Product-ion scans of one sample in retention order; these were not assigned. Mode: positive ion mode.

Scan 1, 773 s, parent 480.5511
154.972 4
190.924 5
226.968 5
242.288 14
273.073 4
381.334 8
441.372 5
456.829 5
465.402 4
480.550 100

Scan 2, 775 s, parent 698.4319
226.944 14
270.871 9
356.172 10
430.919 9
494.922 11
664.435 100
664.934 85
665.439 29
665.959 14
698.423 16

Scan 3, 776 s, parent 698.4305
198.185 21
200.964 19
226.953 32
342.964 21
471.113 19
642.937 20
664.442 100
664.943 68
665.452 69
666.441 19

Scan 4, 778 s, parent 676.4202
226.949 14
322.217 12
325.217 11
540.892 12
616.816 11
642.428 98
642.935 100
643.434 26
672.626 16
674.662 12

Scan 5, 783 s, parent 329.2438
122.102 7
247.895 4
259.182 4
261.132 10
261.169 4
286.283 8
286.976 5
289.256 7
290.157 6
329.242 100

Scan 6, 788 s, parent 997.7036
226.956 11
311.009 9
362.924 15
388.955 11
522.812 9
615.160 10
634.215 10
648.367 9
777.605 9
997.704 100

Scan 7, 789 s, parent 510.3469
210.122 2
226.957 2
257.302 2
306.892 2
306.975 2
316.788 2
375.905 2
499.346 3
508.590 2
510.344 100

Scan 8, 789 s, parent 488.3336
158.966 8
173.072 5
210.116 6
217.939 4
226.955 12
265.160 7
351.202 5
440.023 6
485.318 6
488.331 100

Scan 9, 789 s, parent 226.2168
141.935 9
142.158 10
143.960 10
145.951 10
158.964 10
159.969 10
169.950 9
182.078 9
182.960 11
226.217 100

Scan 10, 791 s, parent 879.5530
217.105 100
218.109 14
226.955 3

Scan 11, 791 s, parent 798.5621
121.089 9
136.112 100
137.117 13
157.123 6
184.080 9
234.955 6
270.953 6
466.316 17
661.814 6
796.425 6

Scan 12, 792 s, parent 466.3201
107.966 4
128.956 3
200.957 3
253.124 4
334.932 4
380.977 4
424.987 4
438.880 3
453.818 4
466.319 100

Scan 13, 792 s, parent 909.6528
158.967 4
226.950 6
245.099 3
308.029 4
378.956 3
473.842 3
685.418 3
702.875 4
838.681 3
909.648 100

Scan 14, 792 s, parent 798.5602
134.100 5
136.048 4
136.112 100
137.111 10
184.074 5
226.954 5
320.866 4
466.317 13
466.823 6
467.318 4

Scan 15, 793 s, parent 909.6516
226.949 45
306.888 14
371.880 12
605.885 15
636.843 12
685.437 14
687.436 18
872.234 12
906.682 13
909.643 100

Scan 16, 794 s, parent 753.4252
158.964 11
226.951 11
264.913 10
270.984 11
338.262 10
362.935 15
685.431 100
686.434 57
692.412 12
753.425 10

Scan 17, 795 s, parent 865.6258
150.126 9
268.955 5
280.266 5
393.298 14
394.304 7
483.315 5
495.296 13
496.294 7
863.609 5
865.621 100

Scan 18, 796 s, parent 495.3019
158.964 8
226.951 8
242.285 7
288.915 3
301.211 5
337.823 4
358.949 3
360.320 5
454.993 3
495.299 100

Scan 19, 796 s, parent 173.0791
120.083 6
135.102 13
143.969 4
145.081 6
146.080 6
159.100 6
163.080 4
173.079 100

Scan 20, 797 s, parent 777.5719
107.968 3
158.964 5
197.075 3
200.950 3
226.951 5
404.941 4
420.877 3
437.274 3
775.612 4
777.568 100

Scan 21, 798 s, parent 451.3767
166.124 16
184.881 11
237.049 12
252.877 11
268.293 14
381.299 12
385.174 10
413.264 20
436.404 17
451.376 100

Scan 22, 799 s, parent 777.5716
124.937 13
159.137 13
197.970 14
200.950 13
242.937 17
329.238 22
395.818 13
495.249 18
691.088 14
777.565 100

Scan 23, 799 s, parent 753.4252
158.966 13
226.949 18
263.132 15
684.272 11
685.433 100
686.441 51
687.443 28
711.375 17
751.525 11
753.422 18

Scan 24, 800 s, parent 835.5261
146.984 4
173.079 100
174.081 14
175.122 3
184.074 4
226.952 7
650.579 4
652.594 4
685.440 5
776.592 4

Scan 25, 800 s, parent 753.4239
164.014 13
226.950 22
518.842 9
685.432 100
686.441 49
687.434 11
711.354 10
711.534 11
751.536 11
753.425 15

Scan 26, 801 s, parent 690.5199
216.923 5
218.930 4
226.948 6
243.938 5
420.888 5
686.434 32
687.439 100
687.622 6
688.443 21
690.519 62

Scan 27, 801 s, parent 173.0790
118.066 11
135.105 17
160.098 5
160.120 7
171.098 9
173.077 100

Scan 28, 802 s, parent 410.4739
124.993 7
179.133 7
214.255 6
264.267 18
275.076 6
277.909 7
299.986 6
344.199 7
399.333 6
410.470 100

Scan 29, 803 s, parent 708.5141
439.200 34
440.209 12
495.265 96
496.268 36
551.322 57
552.335 11
607.390 31
663.451 100
664.462 21
708.507 42

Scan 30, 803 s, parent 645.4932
107.966 4
121.104 3
216.920 7
264.266 4
439.868 5
487.951 3
516.791 4
598.832 4
623.887 4
645.490 100

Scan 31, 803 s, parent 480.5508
211.034 8
323.196 7
341.248 8
343.144 7
343.919 7
344.875 9
410.837 7
412.970 9
478.732 7
480.549 100

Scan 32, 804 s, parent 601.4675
90.975 5
135.003 3
161.018 3
184.881 3
200.950 6
226.948 5
313.037 3
359.134 4
569.369 3
601.464 100

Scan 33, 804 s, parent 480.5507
110.108 7
113.134 7
184.979 8
218.915 8
226.949 7
270.301 7
336.942 8
413.272 8
443.298 7
480.548 100

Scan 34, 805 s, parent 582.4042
158.964 13
204.056 14
226.956 11
362.923 11
379.925 10
443.928 21
511.111 10
530.843 11
579.666 18
582.405 100

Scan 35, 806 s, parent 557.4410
90.976 7
135.003 5
158.968 7
200.955 9
262.877 5
270.315 5
364.172 5
403.029 5
421.886 6
557.437 100

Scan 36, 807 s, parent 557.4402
158.961 9
185.897 9
200.955 9
226.959 16
282.948 9
336.927 9
352.899 9
398.892 9
554.372 11
557.435 100

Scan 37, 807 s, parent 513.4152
205.075 8
226.966 9
242.848 8
295.043 8
306.898 13
468.382 8
510.555 11
510.845 9
511.371 8
513.412 100

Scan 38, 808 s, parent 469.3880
200.953 11
228.957 7
262.951 7
265.960 14
427.277 9
434.326 8
466.533 28
466.978 7
467.537 25
469.386 100

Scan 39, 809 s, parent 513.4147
97.070 10
184.887 11
184.979 10
226.946 11
241.093 10
430.114 10
510.314 19
510.555 10
511.556 11
513.412 100

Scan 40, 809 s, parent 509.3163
151.148 11
216.929 12
229.162 10
256.265 11
284.282 15
306.884 12
389.826 10
439.238 11
445.962 11
509.318 100

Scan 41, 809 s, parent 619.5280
287.949 28
393.973 32
413.978 36
415.970 25
455.989 41
457.993 28
477.986 55
540.000 100
558.028 52
617.583 27

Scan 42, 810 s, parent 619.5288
331.947 68
351.953 44
393.971 66
415.969 49
455.987 83
475.992 60
477.989 61
540.005 100
558.020 71
619.529 50

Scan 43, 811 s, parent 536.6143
128.945 44
265.962 100
269.964 44
276.931 44
282.281 45
400.818 38
482.541 38
521.574 38
526.367 41
534.346 40

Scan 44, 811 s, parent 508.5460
198.233 9
200.954 7
226.951 10
256.261 13
284.291 10
306.895 12
308.889 7
464.539 8
505.513 8
508.544 100

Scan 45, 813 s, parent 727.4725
107.968 8
175.036 9
589.537 9
685.432 100
686.436 62
687.440 9
724.496 10
724.581 9
725.752 9
727.470 34

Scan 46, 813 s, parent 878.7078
137.011 11
184.903 11
200.950 18
202.991 12
216.922 11
217.104 100
226.952 14
265.964 15
336.925 12
470.918 11

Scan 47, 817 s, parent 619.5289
226.966 33
289.945 33
393.963 48
395.968 24
413.973 26
475.991 30
477.989 42
540.009 91
558.019 24
619.527 100

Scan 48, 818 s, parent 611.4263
135.006 11
153.014 11
270.989 11
283.269 21
336.923 20
357.281 10
362.916 13
472.903 10
609.506 21
611.422 100

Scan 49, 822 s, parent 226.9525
90.977 55
139.988 53
145.934 52
158.963 100
184.208 55
185.201 47
209.113 63
211.077 56
211.136 49
225.140 61

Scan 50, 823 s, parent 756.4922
172.113 20
184.070 22
226.948 43
480.838 21
619.524 44
620.524 40
672.743 21
754.573 70
754.652 26
756.493 100

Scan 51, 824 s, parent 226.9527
98.960 34
100.955 49
126.961 41
143.964 51
158.963 70
166.162 39
167.145 100
182.083 54
210.110 47
212.123 40

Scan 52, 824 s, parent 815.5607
150.127 100
151.133 29
184.073 45
185.068 19
270.982 25
492.547 20
689.002 19
775.560 22
813.663 45
815.555 42

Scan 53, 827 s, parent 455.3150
219.973 7
249.112 7
252.880 7
253.878 6
318.853 5
329.166 5
407.295 5
413.261 6
436.411 6
455.313 100

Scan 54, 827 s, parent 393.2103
129.980 12
132.987 9
158.961 19
200.948 11
226.947 8
265.960 8
354.967 9
364.187 10
391.196 11
393.209 100

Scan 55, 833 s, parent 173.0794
121.080 6
132.965 7
134.100 8
135.107 5
146.085 6
160.102 5
160.194 4
173.078 100

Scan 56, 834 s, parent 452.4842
103.098 5
158.972 6
200.206 5
215.946 5
228.228 10
250.913 5
256.261 17
313.326 5
422.276 5
452.485 100

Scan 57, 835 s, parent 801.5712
138.126 17
150.124 32
158.957 13
189.012 12
226.952 38
265.273 11
468.955 13
472.906 19
666.840 12
801.568 100

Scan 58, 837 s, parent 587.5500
135.002 22
216.923 20
269.307 20
346.881 20
363.173 20
510.494 24
541.426 20
583.896 22
585.467 80
587.552 100

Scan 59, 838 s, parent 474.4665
121.018 10
136.006 13
184.976 11
200.954 23
270.977 36
336.914 25
360.965 13
471.334 30
472.341 18
474.463 100

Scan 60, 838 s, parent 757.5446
120.077 7
150.124 6
184.073 9
216.929 7
242.002 7
284.037 7
378.917 8
556.865 9
718.875 7
757.538 100

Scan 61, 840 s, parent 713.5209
150.126 17
158.960 6
216.914 5
226.952 8
310.956 6
440.941 6
605.904 5
645.395 5
645.545 7
713.516 100

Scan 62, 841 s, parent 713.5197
150.126 7
200.953 8
226.954 13
265.957 15
349.198 9
474.947 7
511.907 7
669.589 11
711.759 7
713.516 100

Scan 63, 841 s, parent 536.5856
136.118 11
217.099 10
265.959 17
268.296 14
284.293 18
322.348 10
469.327 100
470.332 37
534.489 13
536.580 62

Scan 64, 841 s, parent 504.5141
129.991 22
173.077 21
256.264 66
284.291 31
359.353 19
371.155 25
457.284 18
501.391 20
503.012 18
504.512 100

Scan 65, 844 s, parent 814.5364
150.127 100
184.067 18
226.950 19
492.544 18
542.930 13
775.568 16
776.557 17
810.793 13
812.667 15
814.529 36

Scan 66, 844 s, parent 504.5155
129.991 55
150.127 29
181.029 29
216.920 26
284.295 36
298.309 29
371.178 26
472.279 26
501.334 46
504.512 100

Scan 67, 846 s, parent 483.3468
216.920 6
216.964 6
302.144 7
349.180 15
376.322 9
416.236 6
478.689 7
480.559 12
481.549 27
483.346 100

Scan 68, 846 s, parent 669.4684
194.993 17
226.956 34
257.149 36
311.290 20
362.927 23
368.350 17
376.979 20
430.913 23
469.332 20
669.467 100

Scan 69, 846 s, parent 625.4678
174.082 14
282.318 12
352.893 14
393.971 17
409.257 12
540.002 14
558.008 23
622.031 100
623.031 34
625.466 75

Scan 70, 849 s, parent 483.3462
189.026 8
200.946 5
270.311 5
343.187 5
367.793 6
392.980 5
444.829 5
480.552 9
481.549 12
483.344 100

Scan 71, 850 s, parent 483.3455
148.935 4
150.123 6
158.967 4
212.247 4
219.151 5
370.052 4
440.370 4
480.546 9
481.547 10
483.343 100

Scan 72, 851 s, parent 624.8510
158.964 8
309.952 8
331.953 8
415.969 9
457.989 11
475.998 9
540.010 9
558.018 8
622.029 100
623.033 14

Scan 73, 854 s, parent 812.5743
136.113 17
150.127 100
151.128 12
175.047 11
200.955 13
226.949 15
238.972 10
270.979 15
661.456 10
673.658 12

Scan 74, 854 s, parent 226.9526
90.971 73
111.113 71
130.064 67
166.065 65
183.100 67
184.206 100
199.131 68
208.173 68
209.191 73
225.140 92

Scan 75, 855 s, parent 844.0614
136.113 13
150.128 14
158.965 19
226.948 15
370.987 14
636.900 16
803.595 17
840.687 22
841.721 14
844.056 100

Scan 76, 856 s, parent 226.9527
90.978 61
97.101 50
128.148 59
129.146 48
158.962 100
166.160 48
185.112 50
185.207 49
208.163 64
210.122 54

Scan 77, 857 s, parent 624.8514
158.964 8
200.955 8
274.927 11
331.955 10
393.973 11
475.994 8
477.983 20
540.002 15
622.030 100
623.030 24

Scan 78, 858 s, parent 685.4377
150.128 39
151.128 20
218.933 13
226.946 15
236.982 12
311.926 13
317.185 12
619.522 14
654.849 14
685.436 100

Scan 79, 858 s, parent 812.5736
134.098 11
136.112 15
149.056 11
150.129 100
151.132 30
217.112 11
295.895 13
401.935 18
492.560 17
775.567 13

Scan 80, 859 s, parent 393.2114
132.985 6
158.962 26
190.061 6
226.949 7
260.035 7
270.976 6
323.035 6
349.176 6
391.205 6
393.211 100

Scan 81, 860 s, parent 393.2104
158.963 11
158.989 7
184.070 7
216.917 6
227.955 7
255.940 7
256.970 7
352.987 7
391.196 8
393.209 100

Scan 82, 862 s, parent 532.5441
112.055 18
158.963 29
226.952 100
227.949 19
257.930 21
284.289 27
326.928 18
530.521 21
530.778 22
532.541 82

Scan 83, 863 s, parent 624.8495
200.952 7
226.950 9
290.940 9
393.970 14
455.986 9
456.994 8
477.991 6
540.004 11
622.029 100
623.031 28

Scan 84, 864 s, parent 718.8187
151.128 18
158.965 19
167.989 21
226.951 64
243.942 20
244.993 19
432.197 27
447.296 19
490.130 23
718.820 100

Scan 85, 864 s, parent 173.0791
134.098 5
135.107 6
146.085 6
155.950 8
158.082 5
159.087 6
159.105 7
160.107 7
160.973 6
173.079 100

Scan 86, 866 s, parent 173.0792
134.093 6
135.103 13
145.074 6
149.979 6
150.975 5
157.075 6
158.100 6
159.095 7
160.099 11
173.078 100

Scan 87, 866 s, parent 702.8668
136.115 19
226.952 44
362.925 38
401.014 17
430.913 100
498.908 20
566.884 28
636.889 17
699.583 19
699.663 19

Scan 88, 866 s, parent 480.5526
135.003 12
216.921 21
217.105 12
242.287 10
244.940 9
274.875 9
355.193 12
406.276 12
478.502 12
480.551 100

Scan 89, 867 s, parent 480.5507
150.130 11
216.917 11
226.950 11
256.294 14
261.131 10
289.775 9
326.899 12
394.421 11
410.857 10
480.551 100

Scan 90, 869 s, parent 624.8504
158.963 19
216.922 10
226.948 11
351.964 10
352.894 12
413.979 11
420.886 16
540.003 27
622.028 100
623.027 38

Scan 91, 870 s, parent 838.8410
136.111 19
150.127 43
158.964 17
226.951 100
294.940 15
362.923 17
430.911 17
566.899 24
634.872 22
702.868 25

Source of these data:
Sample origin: Actinomyces sp. XH001
Acquired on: maXis
Material: biofilm extract
Study: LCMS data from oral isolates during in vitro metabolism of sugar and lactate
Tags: oral bacteria
Repository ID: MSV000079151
